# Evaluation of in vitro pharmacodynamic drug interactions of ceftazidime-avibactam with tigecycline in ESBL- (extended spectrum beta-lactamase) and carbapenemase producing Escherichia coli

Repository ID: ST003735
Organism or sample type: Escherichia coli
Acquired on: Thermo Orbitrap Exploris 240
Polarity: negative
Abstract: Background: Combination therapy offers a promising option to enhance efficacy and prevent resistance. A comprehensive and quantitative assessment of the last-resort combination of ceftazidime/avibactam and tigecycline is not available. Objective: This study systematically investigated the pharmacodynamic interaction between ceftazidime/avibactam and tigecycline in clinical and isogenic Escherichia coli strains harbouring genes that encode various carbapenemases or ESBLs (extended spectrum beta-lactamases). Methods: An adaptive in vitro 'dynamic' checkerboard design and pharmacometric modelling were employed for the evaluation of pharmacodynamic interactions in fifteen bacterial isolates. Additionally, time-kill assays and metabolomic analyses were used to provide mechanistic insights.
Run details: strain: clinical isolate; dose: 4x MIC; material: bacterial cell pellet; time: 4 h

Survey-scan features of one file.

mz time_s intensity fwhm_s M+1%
65.0146 166 6.3e5 4 -
236.1056 166 2.4e5 93 17
234.9278 166 1.4e5 9 -
145.0521 166 1.4e5 4 -
303.0837 166 1.2e5 6 -
379.1016 167 1.9e5 6 18
365.0998 167 1.3e5 6 24
217.0345 167 1.0e5 8 -
289.0680 167 9.5e4 8 -
537.2459 167 8.4e4 7 31
232.9299 167 2.5e5 10 -
332.9920 167 1.1e5 8 -
327.0909 168 1.8e5 7 14
136.0284 168 9.6e4 8 -
309.0260 168 8.4e4 6 -
293.0521 169 1.4e5 6 -
700.9884 169 1.1e5 119 -
203.0328 169 8.9e4 8 -
61.0182 170 2.1e6 6 -
171.0082 170 1.2e5 8 -
115.0039 170 1.2e5 15 -
134.8949 170 3.9e5 6 -
106.0412 171 2.2e6 2 5
314.2089 171 3.9e5 9 -
65.0146 172 5.9e5 6 3
132.0569 172 1.5e5 2 -
107.0365 172 1.5e5 3 -
145.0523 172 1.4e5 3 -
130.0413 172 1.0e5 3 -
133.0522 172 1.0e5 3 -
157.0521 172 9.9e4 2 -
377.2050 172 1.5e5 9 21
350.1859 172 1.2e5 8 -
141.0171 174 1.2e6 83 -
65.0146 175 5.0e5 3 -
194.9740 175 1.9e5 5 -
196.9722 175 1.1e5 6 -
159.0681 175 1.0e5 4 -
110.9759 176 2.4e5 6 -
101.0246 176 1.1e5 14 -
205.9378 176 1.0e5 6 -
227.9843 176 9.7e4 6 -
275.0115 176 7.7e4 6 -
105.0380 177 2.0e5 9 -
173.8293 177 8.1e4 18 -
172.9581 177 1.4e5 52 -
125.0246 177 7.6e4 11 -
172.0982 179 3.8e5 8 9
194.9061 179 1.1e5 22 -
232.9250 179 8.2e4 19 -
61.0182 180 2.1e6 9 -
132.8681 180 2.1e6 12 -
229.1560 180 1.8e6 7 11
170.8335 180 1.6e5 16 -
168.8365 180 1.2e5 16 -
136.8634 181 5.2e5 2 -
208.9349 181 1.3e5 18 -
61.0182 182 2.1e6 2 -
172.8303 182 8.6e4 17 -
229.1560 182 1.9e6 4 -
73.0296 182 9.6e5 4 -
61.0182 184 2.0e6 3 -
65.0146 184 5.8e5 9 -
129.0559 184 3.3e5 15 -
145.0523 184 1.4e5 3 -
120.0569 184 1.0e5 3 -
65.9986 184 9.7e4 4 -
133.0522 184 9.7e4 3 -
194.9740 184 1.9e5 3 -
107.0365 184 1.6e5 3 -
132.0569 184 1.6e5 3 -
157.0524 184 1.3e5 3 -
171.0680 184 1.3e5 3 -
130.0413 184 1.1e5 3 -
186.0788 184 1.1e5 3 -
159.0679 184 1.0e5 3 -
196.9722 184 8.5e4 3 -
163.0628 184 8.4e4 3 -
136.0518 184 8.0e4 3 -
167.8370 185 6.8e5 15 -
169.8339 185 5.9e5 18 -
171.8321 185 2.4e5 16 -
132.8680 185 2.0e6 18 -
358.1449 185 8.8e4 8 29
136.8634 186 5.3e5 9 -
156.9125 186 1.0e5 46 -
421.1406 187 1.3e5 9 21
106.0412 188 1.6e6 3 -
195.8554 189 8.5e4 11 -
61.0182 190 2.0e6 8 -
73.0296 190 9.4e5 9 -
65.0146 190 7.8e5 10 -
109.0409 190 4.8e5 4 -
145.0522 190 2.8e5 3 -
107.0446 190 2.6e5 3 -
107.0365 190 2.5e5 4 -
132.0569 190 2.5e5 3 -
130.0413 190 2.0e5 3 -
118.0412 190 1.6e5 3 -
133.0521 190 1.6e5 4 -
157.0522 190 1.5e5 4 -
159.0679 190 1.3e5 6 -
186.0788 190 1.3e5 6 -
148.0518 190 1.2e5 3 -
163.0628 190 1.2e5 3 -
123.0565 190 1.1e5 3 -
131.0365 190 1.1e5 4 -
234.7617 190 9.7e4 13 -
134.0725 190 9.7e4 4 -
150.0675 190 9.3e4 3 -
144.0569 190 8.3e4 4 -
122.0362 190 8.1e4 4 -
175.0628 190 8.0e4 5 -
232.7641 191 1.3e5 12 -
230.7665 191 9.2e4 11 -
146.9661 191 1.5e6 11 -
221.8748 191 7.4e5 7 -
243.8995 191 5.0e5 6 -
223.8727 191 4.2e5 6 -
159.8870 191 2.6e5 8 -
248.8938 191 1.9e5 6 -
245.8950 191 1.7e5 6 -
225.8701 191 9.2e4 7 -
250.8920 191 8.9e4 5 -
244.8974 192 1.4e5 6 -
197.8524 192 9.5e4 10 -
411.1563 192 7.9e4 18 -
61.0183 192 1.9e6 4 -
161.9138 192 1.6e5 8 -
194.8559 193 4.1e5 11 -
196.8531 193 2.5e5 11 -
198.8512 193 1.1e5 10 -
136.8634 194 4.8e5 3 -
304.1153 194 3.0e5 13 13
393.1999 194 1.6e5 11 17
161.8853 194 8.8e4 8 -
171.8321 194 1.3e5 6 -
403.2205 196 1.1e5 9 -
73.0296 197 9.7e5 8 -
129.0559 197 9.4e5 10 6
107.0446 197 1.5e5 6 -
194.9740 197 1.8e5 3 -
275.0114 197 9.9e4 3 -
196.9721 197 9.6e4 4 -
227.9842 197 9.3e4 10 -
136.8634 198 5.6e5 6 -
340.2246 198 1.5e5 10 19
149.0280 199 2.2e5 29 -
208.9348 201 1.5e5 24 -
99.0089 201 1.6e6 6 4
337.0964 201 1.1e5 10 -
131.0351 202 6.9e5 9 6
182.9218 202 1.6e5 46 -
213.0383 202 8.5e4 9 -
65.0146 203 9.0e5 21 -
162.0424 203 9.5e4 9 -
106.0412 204 1.3e6 2 -
194.9739 205 3.1e5 7 -
159.0679 205 2.0e5 4 -
92.0255 205 2.0e5 4 -
171.0679 205 1.8e5 7 -
186.0788 205 1.8e5 4 -
118.0413 205 1.6e5 6 -
275.0115 205 1.5e5 4 -
163.0628 205 1.4e5 6 -
65.9986 205 1.3e5 5 -
134.0362 205 1.1e5 5 -
110.0361 205 1.1e5 4 -
198.0788 205 1.0e5 4 -
213.0897 205 9.3e4 3 -
173.0837 205 8.4e4 4 -
204.9349 205 8.2e4 7 -
205.0733 205 7.5e4 7 -
293.1510 206 1.2e5 12 -
130.0413 206 2.0e5 4 -
157.0522 206 1.7e5 4 -
147.0679 206 1.1e5 4 -
131.0365 206 1.1e5 4 -
96.0568 206 7.6e4 4 -
61.0182 207 2.1e6 4 -
109.0409 207 5.7e5 4 -
91.0303 207 3.6e5 5 -
124.0518 207 2.9e5 5 -
145.0522 207 2.6e5 4 -
107.0365 207 2.6e5 4 -
132.0569 207 2.5e5 4 -
120.0569 207 2.0e5 5 -
133.0522 207 1.7e5 5 -
196.9722 207 1.3e5 7 -
136.0518 207 1.2e5 4 -
82.0299 207 1.1e5 5 -
123.0566 207 1.1e5 5 -
105.0460 207 1.0e5 4 -
148.0518 207 9.8e4 4 -
121.0522 207 9.7e4 4 -
150.0675 207 9.7e4 5 -
122.0362 207 8.5e4 4 -
138.0675 207 8.4e4 4 -
155.0020 207 5.2e5 113 -
203.9397 207 3.1e5 9 -
275.1040 207 2.5e5 9 16
205.9377 207 1.5e5 9 -
330.2038 208 1.9e5 16 20
346.0274 208 9.1e4 24 -
136.8634 209 4.9e5 12 -
247.1124 209 9.7e4 9 -
190.0546 210 8.7e4 9 -
180.9570 211 1.3e5 181 -
232.9249 211 1.2e5 26 -
151.0263 211 1.0e5 6 -
61.0182 212 2.1e6 4 -
687.9805 212 1.3e5 115 -
170.8335 213 1.4e5 24 -
245.8452 213 1.1e5 47 -
141.0171 214 1.1e6 13 -
167.8369 214 6.1e5 29 -
251.0595 214 3.1e5 175 -
73.0296 214 1.1e6 13 -
194.9740 214 3.0e5 3 -
275.0116 214 1.5e5 3 -
198.0788 214 8.0e4 3 -
247.8433 215 1.1e5 46 -
151.0263 216 3.2e5 4 -
172.9581 216 1.8e5 26 -
286.9121 216 8.8e4 23 -
132.8680 217 2.0e6 8 -
136.8634 217 5.0e5 4 -
180.9238 217 3.8e5 47 -
65.0146 218 1.1e6 4 2
203.9397 218 3.1e5 5 -
171.8321 218 2.3e5 25 -
107.0365 218 1.8e5 4 -
145.0522 219 1.2e5 4 -
227.9842 219 1.1e5 5 -
194.9740 220 4.3e5 4 -
171.0679 220 2.9e5 4 -
275.0115 220 2.4e5 5 -
196.9722 220 1.8e5 4 -
157.0522 220 1.8e5 4 -
198.0788 220 1.4e5 3 -
213.0897 220 1.2e5 4 -
277.0096 220 1.0e5 4 -
210.0788 220 1.0e5 4 -
172.0633 220 1.0e5 4 -
225.0897 220 9.2e4 3 -
183.0679 220 8.9e4 4 -
205.0734 220 8.6e4 6 -
204.9349 220 8.3e4 4 -
185.0833 220 8.2e4 5 -
237.0897 220 7.9e4 4 -
200.0944 220 7.8e4 4 -
73.0296 221 1.1e6 9 -
136.8634 221 4.7e5 3 -
61.0182 222 2.0e6 3 -
61.0183 223 2.0e6 3 -
252.9200 224 1.1e5 10 -
106.0412 225 2.3e6 4 -
61.0182 225 2.1e6 10 -
248.9248 226 7.6e5 11 6
214.0220 226 5.1e5 14 9
250.9516 226 4.5e5 10 -
364.9820 226 3.5e5 9 11
108.0205 226 2.9e5 10 -
303.0598 226 8.4e4 7 -
73.0296 226 1.2e6 19 -
152.0234 226 3.2e5 9 6
341.0160 226 1.9e5 7 -
393.1536 226 1.5e5 9 26
158.9393 226 1.2e5 58 -
160.9357 226 7.6e4 64 -
265.1481 227 9.6e4 78 -
325.0419 227 3.5e5 8 -
196.0114 227 8.4e4 10 -
293.1510 228 9.3e4 12 -
179.0352 228 8.4e4 10 -
236.0040 228 8.3e4 14 -
182.0322 228 7.8e4 12 -
106.0412 229 1.3e6 2 -
123.9023 229 3.6e5 132 -
171.0679 229 2.8e5 5 -
194.9740 229 2.2e5 5 -
213.0896 229 1.6e5 4 -
172.0631 229 1.3e5 4 -
163.0628 229 1.3e5 6 -
198.0788 229 1.3e5 6 -
225.0896 229 1.2e5 6 -
183.0678 229 1.0e5 6 -
237.0897 229 1.0e5 4 -
189.0784 229 8.9e4 3 -
196.9721 229 8.8e4 6 -
212.0944 229 8.8e4 8 -
210.0788 229 8.7e4 7 -
185.0835 229 7.9e4 6 -
304.1153 229 5.7e5 14 13
186.1138 229 1.1e5 11 -
162.0676 230 7.7e4 5 -
83.0252 231 1.5e6 11 2
109.0409 231 7.0e5 3 -
91.0303 231 5.3e5 4 -
145.0522 231 5.0e5 3 -
107.0364 231 4.9e5 2 -
132.0569 231 4.0e5 2 -
124.0518 231 3.4e5 4 -
130.0412 231 3.0e5 3 -
157.0522 231 2.4e5 6 -
92.0255 231 2.2e5 4 -
120.0569 231 2.2e5 4 -
131.0365 231 2.2e5 4 -
133.0522 231 2.2e5 3 -
118.0412 231 2.0e5 4 -
65.9986 231 1.9e5 3 -
186.0787 231 1.9e5 5 -
159.0679 231 1.8e5 5 -
82.0299 231 1.8e5 3 -
123.0566 231 1.7e5 4 -
148.0519 231 1.7e5 3 -
136.0518 231 1.5e5 3 -
105.0459 231 1.5e5 3 -
110.0361 231 1.4e5 4 -
134.0362 231 1.4e5 4 -
147.0679 231 1.3e5 4 -
150.0675 231 1.3e5 3 -
122.0362 231 1.2e5 4 -
138.0675 231 1.2e5 4 -
121.0521 231 1.1e5 6 -
134.0726 231 1.1e5 6 -
116.0256 231 1.1e5 4 -
67.0303 231 9.9e4 3 -
173.0836 231 9.7e4 7 -
144.0569 231 9.1e4 4 -
149.0469 231 9.1e4 3 -
96.0568 231 9.0e4 4 -
104.0256 231 8.4e4 2 -
107.0252 231 7.6e4 7 -
170.0920 232 5.6e5 10 -
136.8634 232 4.5e5 7 -
171.8320 232 1.2e5 6 -
215.1403 232 7.6e4 15 -
132.8680 235 2.2e6 12 -
141.0171 236 1.1e6 24 -
348.1605 236 3.0e5 12 -
61.0182 236 2.1e6 7 -
83.0252 237 7.7e5 8 -
159.0679 237 9.2e4 6 -
411.1563 238 1.6e5 10 16
171.8321 239 2.5e5 25 -
136.8634 241 4.4e5 4 -
329.1529 241 8.4e4 55 -
167.8370 242 7.0e5 25 -
116.9287 242 3.3e5 83 -
117.0559 242 1.5e5 16 -
169.8339 242 6.2e5 24 -
326.2090 242 1.4e5 17 23
173.8293 242 1.0e5 23 -
205.9377 243 1.5e5 4 -
83.0252 244 1.2e6 4 -
65.0146 244 9.6e5 3 3
109.0409 244 5.6e5 2 -
91.0303 244 4.2e5 2 -
203.9397 244 3.6e5 3 -
145.0522 244 3.5e5 2 -
107.0365 244 3.3e5 2 -
132.0569 244 3.0e5 2 -
124.0518 244 2.5e5 3 -
130.0413 244 2.4e5 2 -
120.0569 244 2.1e5 2 -
157.0522 244 2.1e5 2 -
92.0255 244 2.1e5 3 -
133.0522 244 1.8e5 2 -
131.0365 244 1.8e5 3 -
186.0788 244 1.7e5 2 -
118.0413 244 1.6e5 2 -
159.0680 244 1.5e5 2 -
163.0628 244 1.4e5 2 -
82.0299 244 1.4e5 3 -
148.0519 244 1.3e5 2 -
65.9986 244 1.2e5 3 -
123.0566 244 1.1e5 2 -
227.9842 244 1.1e5 4 -
150.0675 244 1.0e5 3 -
105.0460 244 9.8e4 2 -
97.0409 244 9.8e4 3 -
95.0252 244 9.7e4 3 -
136.0518 244 9.7e4 3 -
138.0675 244 9.2e4 2 -
122.0361 244 9.1e4 2 -
134.0726 244 9.0e4 2 -
121.0522 244 9.0e4 2 -
110.0361 244 8.9e4 3 -
147.0680 244 8.8e4 3 -
134.0362 244 8.7e4 2 -
96.0569 244 8.2e4 4 -
104.0256 244 8.2e4 4 -
67.0303 244 7.9e4 2 -
73.0296 244 1.1e6 11 -
194.9740 244 4.4e5 2 -
171.0679 244 2.7e5 3 -
275.0114 244 2.1e5 4 -
196.9722 244 2.0e5 3 -
198.0788 244 1.3e5 2 -
